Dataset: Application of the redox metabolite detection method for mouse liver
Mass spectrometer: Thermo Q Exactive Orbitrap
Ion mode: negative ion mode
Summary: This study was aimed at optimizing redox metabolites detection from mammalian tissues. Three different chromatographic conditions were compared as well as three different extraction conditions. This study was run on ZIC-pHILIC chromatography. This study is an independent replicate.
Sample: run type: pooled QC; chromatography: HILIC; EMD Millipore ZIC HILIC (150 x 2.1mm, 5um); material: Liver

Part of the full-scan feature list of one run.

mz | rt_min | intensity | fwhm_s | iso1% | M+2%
219.178 | 0.26 | 2.3e6 | 12 | - | -
171.141 | 0.26 | 7.0e5 | 14 | - | -
255.236 | 0.28 | 2.0e6 | 14 | - | -
194.908 | 0.28 | 6.3e5 | 14 | - | -
157.125 | 0.31 | 1.0e6 | 12 | 10 | -
227.204 | 0.31 | 6.5e5 | 14 | - | -
94.982 | 0.33 | 2.2e6 | 5 | - | -
94.981 | 0.36 | 2.2e6 | 8 | - | -
135.973 | 0.36 | 6.3e5 | 15 | - | -
143.109 | 0.38 | 1.1e6 | 14 | - | -
199.173 | 0.41 | 6.4e5 | 14 | - | -
255.240 | 0.48 | 1.9e6 | 3 | 17 | -
281.256 | 0.48 | 1.1e6 | 3 | - | -
255.246 | 0.51 | 2.0e6 | 6 | 17 | -
281.262 | 0.51 | 1.1e6 | 5 | 21 | -
91.026 | 0.51 | 6.1e5 | 6 | - | -
227.213 | 0.53 | 6.3e5 | 6 | 16 | -
94.985 | 0.53 | 2.3e6 | 5 | - | -
143.114 | 0.53 | 1.1e6 | 5 | - | -
157.131 | 0.53 | 1.0e6 | 5 | - | -
116.936 | 0.56 | 1.1e6 | 8 | 12 | 3
91.027 | 0.56 | 5.8e5 | 5 | - | -
94.988 | 0.58 | 2.3e6 | 6 | - | -
255.252 | 0.58 | 2.0e6 | 9 | - | -
143.118 | 0.58 | 1.1e6 | 14 | - | -
171.151 | 0.58 | 6.7e5 | 14 | - | -
227.219 | 0.58 | 6.1e5 | 3 | - | -
135.980 | 0.58 | 5.8e5 | 6 | - | -
94.990 | 0.61 | 6.6e5 | 5 | - | -
94.988 | 0.63 | 2.1e6 | 6 | - | -
281.269 | 0.63 | 1.2e6 | 6 | - | -
157.134 | 0.63 | 9.9e5 | 14 | - | -
199.184 | 0.63 | 6.6e5 | 11 | - | -
91.029 | 0.63 | 5.8e5 | 9 | - | -
227.218 | 0.63 | 5.8e5 | 3 | - | -
219.196 | 0.68 | 1.8e6 | 6 | - | -
255.257 | 0.68 | 1.7e6 | 4 | 17 | -
281.275 | 0.68 | 9.7e5 | 4 | 21 | 21
255.250 | 0.71 | 2.0e6 | 5 | 18 | -
281.267 | 0.71 | 1.3e6 | 5 | 18 | -
116.937 | 0.71 | 1.1e6 | 6 | - | -
227.217 | 0.71 | 6.7e5 | 5 | 15 | -
135.981 | 0.71 | 6.5e5 | 8 | - | -
143.120 | 0.76 | 9.5e5 | 6 | - | -
157.137 | 0.76 | 8.9e5 | 6 | - | -
227.221 | 0.76 | 5.9e5 | 8 | - | -
94.985 | 0.81 | 2.1e6 | 6 | - | -
116.934 | 0.81 | 1.0e6 | 8 | - | -
135.977 | 0.81 | 6.1e5 | 9 | - | -
255.243 | 0.84 | 1.8e6 | 8 | 17 | -
94.982 | 0.84 | 1.2e6 | 6 | - | -
219.177 | 0.84 | 8.9e5 | 6 | 17 | -
255.233 | 0.84 | 7.3e5 | 3 | 16 | -
219.183 | 0.86 | 2.2e6 | 6 | 16 | -
157.129 | 0.86 | 9.3e5 | 6 | 12 | -
199.178 | 0.86 | 6.2e5 | 6 | - | -
171.145 | 0.86 | 5.9e5 | 5 | - | -
255.239 | 0.88 | 7.3e5 | 5 | - | -
94.984 | 0.89 | 2.1e6 | 8 | - | -
91.026 | 0.89 | 5.9e5 | 6 | - | -
94.983 | 0.96 | 2.1e6 | 6 | - | -
135.976 | 1.01 | 6.0e5 | 5 | - | -
116.931 | 1.04 | 9.7e5 | 8 | 12 | -
94.983 | 1.06 | 2.3e6 | 8 | - | -
255.236 | 1.06 | 2.0e6 | 5 | 18 | -
281.252 | 1.06 | 1.2e6 | 6 | 20 | -
227.205 | 1.06 | 6.2e5 | 6 | - | -
91.024 | 1.06 | 5.7e5 | 6 | - | -
281.258 | 1.11 | 1.2e6 | 6 | - | -
227.209 | 1.13 | 6.3e5 | 6 | - | -
116.934 | 1.14 | 8.8e5 | 6 | - | -
255.242 | 1.16 | 1.9e6 | 6 | - | -
135.975 | 1.16 | 6.4e5 | 8 | - | -
94.983 | 1.21 | 2.4e6 | 8 | - | -
219.181 | 1.21 | 2.3e6 | 20 | - | -
157.127 | 1.21 | 1.0e6 | 18 | 10 | -
116.931 | 1.24 | 9.3e5 | 11 | - | -
171.143 | 1.24 | 6.4e5 | 15 | - | -
135.973 | 1.24 | 6.4e5 | 6 | - | -
91.023 | 1.24 | 5.8e5 | 6 | 4 | -
94.983 | 1.31 | 2.3e6 | 8 | - | -
143.111 | 1.34 | 9.9e5 | 17 | - | -
91.025 | 1.34 | 6.1e5 | 8 | - | -
255.239 | 1.39 | 2.1e6 | 15 | 17 | -
281.255 | 1.39 | 1.3e6 | 15 | 18 | -
227.207 | 1.39 | 6.9e5 | 14 | 15 | -
199.176 | 1.39 | 6.5e5 | 20 | - | -
325.192 | 1.39 | 5.8e5 | 15 | 19 | 4
281.251 | 1.44 | 1.2e6 | 15 | - | -
227.204 | 1.44 | 7.7e5 | 60 | 16 | -
94.981 | 1.46 | 2.3e6 | 5 | - | -
116.930 | 1.46 | 9.1e5 | 11 | - | -
199.172 | 1.49 | 6.2e5 | 14 | - | -
135.972 | 1.49 | 6.1e5 | 6 | - | -
157.125 | 1.56 | 9.4e5 | 15 | - | -
219.178 | 1.59 | 2.3e6 | 14 | - | -
135.972 | 1.59 | 6.3e5 | 9 | 3 | 6
94.982 | 1.62 | 2.4e6 | 9 | - | -
116.930 | 1.67 | 7.5e5 | 5 | - | -
116.930 | 1.72 | 5.8e5 | 12 | - | -
